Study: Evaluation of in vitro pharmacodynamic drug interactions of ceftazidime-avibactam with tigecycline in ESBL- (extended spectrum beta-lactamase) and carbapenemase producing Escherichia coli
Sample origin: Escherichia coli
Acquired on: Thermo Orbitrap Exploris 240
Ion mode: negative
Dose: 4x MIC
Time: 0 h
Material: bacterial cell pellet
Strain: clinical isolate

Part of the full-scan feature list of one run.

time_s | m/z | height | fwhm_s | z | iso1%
1178 | 65.0145 | 1.3e6 | 4 | - | -
1178 | 61.9881 | 8.5e4 | 4 | - | -
1178 | 61.0181 | 2.1e6 | 6 | - | -
1180 | 116.9286 | 6.4e5 | 14 | - | -
1181 | 61.0205 | 6.5e4 | 6 | - | -
1181 | 65.0146 | 1.5e6 | 9 | - | -
1181 | 145.0521 | 2.4e5 | 6 | - | -
1181 | 66.0098 | 1.7e5 | 7 | - | -
1181 | 90.0098 | 1.5e5 | 4 | - | -
1181 | 108.0204 | 7.7e4 | 6 | - | -
1183 | 169.8338 | 4.4e5 | 21 | - | -
1183 | 101.0609 | 5.3e5 | 9 | - | -
1183 | 173.0834 | 1.1e5 | 3 | - | -
1183 | 213.0896 | 1.0e5 | 3 | - | -
1184 | 155.0019 | 9.0e5 | 17 | - | -
1184 | 179.0383 | 2.2e5 | 64 | - | -
1185 | 61.0181 | 2.1e6 | 8 | - | -
1186 | 109.0408 | 5.9e5 | 3 | - | -
1186 | 101.0609 | 5.7e5 | 4 | - | -
1186 | 145.0521 | 3.8e5 | 3 | - | -
1186 | 132.0568 | 3.4e5 | 3 | - | -
1186 | 124.0517 | 3.2e5 | 3 | - | -
1186 | 107.0445 | 2.8e5 | 3 | - | -
1186 | 130.0412 | 2.6e5 | 3 | - | -
1186 | 159.0678 | 2.4e5 | 4 | 1 | 6
1186 | 133.0521 | 2.0e5 | 3 | - | -
1186 | 131.0364 | 1.7e5 | 3 | - | -
1186 | 82.0299 | 1.5e5 | 6 | - | -
1186 | 148.0518 | 1.3e5 | 6 | - | -
1186 | 147.0678 | 1.2e5 | 3 | - | -
1186 | 134.0361 | 1.2e5 | 3 | - | -
1186 | 150.0674 | 1.0e5 | 5 | - | -
1186 | 116.0255 | 8.6e4 | 4 | - | -
1186 | 134.0725 | 8.0e4 | 3 | - | -
1186 | 144.0568 | 7.9e4 | 3 | - | -
1186 | 190.0736 | 7.3e4 | 4 | - | -
1186 | 104.0255 | 7.3e4 | 3 | - | -
1186 | 96.0568 | 6.8e4 | 3 | - | -
1186 | 81.0459 | 6.6e4 | 3 | - | -
1188 | 141.0170 | 6.2e5 | 16 | - | -
1188 | 90.0098 | 1.4e5 | 3 | - | -
1189 | 169.8337 | 4.6e5 | 5 | - | -
1189 | 85.0295 | 2.3e5 | 14 | - | -
1189 | 171.8320 | 1.8e5 | 26 | - | -
1190 | 73.0295 | 9.3e5 | 15 | - | -
1191 | 101.0609 | 5.8e5 | 8 | - | -
1192 | 61.0182 | 2.0e6 | 6 | - | -
1193 | 61.0181 | 2.0e6 | 4 | - | -
1193 | 107.0364 | 4.3e5 | 3 | - | -
1194 | 65.0146 | 1.7e6 | 9 | - | -
1194 | 83.0251 | 1.5e6 | 3 | 1 | 2
1194 | 91.0302 | 6.3e5 | 3 | - | -
1194 | 145.0521 | 4.7e5 | 2 | - | -
1194 | 132.0568 | 4.0e5 | 3 | - | -
1194 | 124.0517 | 3.5e5 | 3 | - | -
1194 | 92.0255 | 3.5e5 | 3 | - | -
1194 | 130.0412 | 3.2e5 | 3 | - | -
1194 | 157.0521 | 2.8e5 | 3 | 1 | 9
1194 | 107.0445 | 2.7e5 | 2 | - | -
1194 | 120.0568 | 2.4e5 | 3 | - | -
1194 | 186.0787 | 2.4e5 | 3 | 1 | 13
1194 | 118.0412 | 2.3e5 | 3 | - | -
1194 | 131.0364 | 2.2e5 | 2 | - | -
1194 | 66.0098 | 1.9e5 | 3 | - | -
1194 | 198.0786 | 1.8e5 | 3 | - | -
1194 | 136.0517 | 1.7e5 | 3 | - | -
1194 | 148.0518 | 1.6e5 | 3 | - | -
1194 | 90.0098 | 1.6e5 | 3 | - | -
1194 | 123.0565 | 1.5e5 | 3 | - | -
1194 | 105.0459 | 1.5e5 | 3 | - | -
1194 | 110.0361 | 1.4e5 | 3 | - | -
1194 | 150.0674 | 1.3e5 | 3 | - | -
1194 | 213.0895 | 1.3e5 | 3 | - | -
1194 | 173.0834 | 1.3e5 | 3 | - | -
1194 | 116.0255 | 1.3e5 | 3 | - | -
1194 | 175.0627 | 1.2e5 | 3 | - | -
1194 | 147.0677 | 1.2e5 | 3 | - | -
1194 | 200.0943 | 1.2e5 | 3 | - | -
1194 | 189.0783 | 1.0e5 | 3 | - | -
1194 | 104.0255 | 9.9e4 | 3 | - | -
1194 | 144.0568 | 9.8e4 | 3 | - | -
1194 | 138.0674 | 9.8e4 | 3 | - | -
1194 | 184.0630 | 9.7e4 | 3 | - | -
1194 | 225.0895 | 9.4e4 | 3 | - | -
1194 | 185.0834 | 8.8e4 | 3 | - | -
1194 | 210.0786 | 8.7e4 | 3 | - | -
1194 | 108.0568 | 8.5e4 | 3 | - | -
1194 | 161.0834 | 8.5e4 | 3 | - | -
1194 | 149.0470 | 7.9e4 | 3 | - | -
1194 | 202.0736 | 7.5e4 | 3 | - | -
1194 | 212.0942 | 7.1e4 | 6 | - | -
1194 | 146.0725 | 7.0e4 | 4 | - | -
1194 | 237.0895 | 6.6e4 | 8 | - | -
1194 | 60.0194 | 7.5e4 | 8 | - | -
1198 | 169.8337 | 4.4e5 | 9 | - | -
